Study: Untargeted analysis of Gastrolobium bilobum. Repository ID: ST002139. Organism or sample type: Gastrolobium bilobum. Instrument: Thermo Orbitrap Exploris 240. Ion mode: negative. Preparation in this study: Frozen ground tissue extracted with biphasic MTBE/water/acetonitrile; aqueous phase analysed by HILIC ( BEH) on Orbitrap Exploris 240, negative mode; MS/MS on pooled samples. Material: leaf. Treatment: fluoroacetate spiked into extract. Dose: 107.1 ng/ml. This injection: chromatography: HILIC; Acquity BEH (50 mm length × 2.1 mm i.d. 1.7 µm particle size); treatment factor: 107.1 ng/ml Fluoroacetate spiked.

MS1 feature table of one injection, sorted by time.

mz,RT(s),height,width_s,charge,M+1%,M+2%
338.110,130,1.2e5,1,-,-,-
325.078,130,1.2e5,1,-,-,-
231.023,130,1.0e5,1,-,-,-
355.046,130,8.8e4,1,-,-,-
236.015,130,3.9e5,1,-,-,-
233.930,130,3.3e5,1,-,-,-
315.081,130,3.0e5,1,-,-,-
331.984,130,2.6e5,1,-,-,-
390.870,130,2.6e5,1,1,28,-
245.971,130,1.7e5,1,-,-,-
115.004,130,1.6e5,1,-,-,-
188.942,130,1.5e5,1,-,-,-
128.035,130,1.5e5,1,-,-,-
302.049,130,9.2e4,1,-,-,-
317.010,130,9.0e4,1,-,-,-
168.028,130,8.8e4,1,-,-,-
249.942,130,8.1e4,1,-,-,-
185.947,130,7.5e4,1,-,-,-
381.946,130,7.1e4,1,-,-,-
186.934,130,7.1e4,1,-,-,-
174.088,130,6.9e4,1,-,-,-
175.942,130,6.4e4,1,-,-,-
157.931,130,6.4e4,1,-,-,-
347.018,130,6.3e4,1,-,-,-
266.005,130,6.2e4,1,-,-,-
248.922,130,5.4e4,1,-,-,-
192.054,130,5.3e4,3,-,-,-
193.035,130,5.0e4,4,-,-,-
129.936,130,4.7e4,2,-,-,-
299.919,130,5.4e5,2,1,14,-
147.030,130,2.2e5,1,-,-,-
304.003,130,1.9e5,1,-,-,-
359.045,130,1.4e5,1,-,-,-
313.958,130,1.2e5,1,-,-,-
408.881,130,4.7e4,1,-,-,-
105.019,130,2.0e5,1,-,-,-
135.030,130,1.5e5,1,-,-,-
237.062,130,1.2e5,1,-,-,-
161.046,130,7.6e4,1,-,-,-
99.009,130,5.4e4,1,-,-,-
162.978,130,5.3e4,1,-,-,-
188.933,130,4.8e4,6,-,-,-
354.961,130,4.6e4,1,-,-,-
343.046,130,1.8e5,1,-,-,-
371.990,130,9.7e4,1,-,-,-
82.972,130,5.9e4,9,-,-,-
91.000,131,4.1e5,5,-,-,-
66.010,131,1.2e5,2,-,-,-
269.088,131,1.2e5,2,-,-,-
68.996,131,1.1e5,1,-,-,-
155.874,131,1.1e5,4,-,-,-
290.971,131,7.1e4,6,-,-,-
128.960,131,6.5e4,5,-,-,-
80.002,131,6.1e4,2,-,-,-
180.973,131,1.5e5,5,-,-,-
326.903,131,2.0e5,4,-,-,-
316.948,131,1.3e5,4,-,-,-
182.999,131,1.0e5,3,-,-,-
435.894,131,4.7e4,3,-,-,-
248.960,131,2.6e5,4,-,-,-
277.037,131,1.5e5,4,-,-,-
406.105,131,7.8e4,2,-,-,-
57.976,131,4.7e4,2,-,-,-
472.834,131,4.4e4,2,-,-,-
157.872,131,5.9e4,5,-,-,-
367.906,131,1.2e5,4,-,-,-
461.151,131,1.1e5,1,-,-,-
332.083,131,7.1e4,1,-,-,-
384.935,131,6.4e4,4,-,-,-
327.031,132,2.2e5,3,-,-,-
394.891,132,1.6e5,4,-,-,-
171.006,132,1.2e5,1,-,-,-
377.086,132,6.7e4,2,-,-,-
250.018,132,5.7e4,3,-,-,-
91.000,132,3.8e5,4,-,-,-
404.105,132,1.5e5,2,-,-,-
182.977,132,1.0e5,2,-,-,-
91.024,132,6.4e4,4,-,-,-
388.118,132,4.4e4,1,-,-,-
68.996,132,1.1e5,1,-,-,-
182.998,132,9.1e4,5,-,-,-
401.130,132,1.4e5,1,-,-,-
222.984,132,1.1e5,4,-,-,-
418.120,132,9.6e4,1,-,-,-
469.118,132,8.6e4,1,-,-,-
547.188,132,7.2e4,1,-,-,-
201.002,132,7.1e4,8,-,-,-
249.015,132,6.5e4,2,-,-,-
395.018,132,4.9e4,3,-,-,-
144.923,132,4.7e4,5,-,-,-
278.038,132,4.6e4,2,-,-,-
129.976,132,1.2e5,4,-,-,-
180.900,132,7.1e4,3,-,-,-
190.888,132,4.7e4,3,-,-,-
462.878,133,5.1e4,3,-,-,-
68.996,133,1.1e5,1,-,-,-
212.882,133,4.5e4,3,-,-,-
330.044,133,1.3e5,2,-,-,-
210.884,133,6.4e4,2,-,-,-
197.963,133,2.3e5,4,-,-,-
